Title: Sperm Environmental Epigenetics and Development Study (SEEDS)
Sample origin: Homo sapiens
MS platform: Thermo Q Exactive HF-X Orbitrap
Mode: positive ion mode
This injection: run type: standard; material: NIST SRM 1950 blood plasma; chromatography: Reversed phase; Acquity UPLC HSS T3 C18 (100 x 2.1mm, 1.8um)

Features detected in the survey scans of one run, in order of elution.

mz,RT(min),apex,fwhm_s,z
127.1119,13.11,2.8e5,25,-
188.9792,13.11,2.8e5,39,-
181.1224,13.11,2.8e5,19,-
187.0642,13.11,2.5e5,19,-
187.9822,13.11,2.5e5,12,-
91.0948,13.11,2.2e5,13,-
149.0232,13.14,4.1e6,6,-
163.0391,13.14,2.5e6,6,-
181.0496,13.14,1.9e6,6,-
251.1272,13.14,1.6e6,9,-
305.1722,13.14,6.8e5,8,-
157.0022,13.14,2.8e5,229,-
199.0578,13.14,2.7e5,26,-
138.9900,13.14,2.4e5,19,-
106.9572,13.14,2.2e5,9,-
277.1772,13.17,6.9e5,9,-
137.0963,13.17,3.0e5,40,-
167.0496,13.17,2.3e5,14,-
179.1043,13.17,1.9e5,14,-
127.0755,13.19,2.8e5,181,-
223.1696,13.19,2.7e5,6,-
195.1381,13.22,6.3e6,6,-
316.2846,13.25,1.9e6,5,-
296.2196,13.27,4.9e6,6,-
228.1959,13.27,2.8e6,8,-
221.1512,13.27,9.9e5,9,-
128.9639,13.27,2.3e5,19,-
295.2267,13.30,3.3e6,6,-
256.2270,13.30,2.9e6,6,-
278.2090,13.30,1.6e6,6,-
197.1537,13.30,5.6e5,11,-
223.1326,13.32,1.8e6,9,-
167.1062,13.32,2.5e5,15,-
122.9750,13.35,9.5e6,190,-
311.2192,13.35,7.4e6,6,-
135.9929,13.35,3.7e5,338,-
128.9798,13.35,2.7e5,20,-
152.9855,13.35,2.6e5,48,-
161.0014,13.35,2.2e5,11,-
135.1169,13.38,1.8e6,5,-
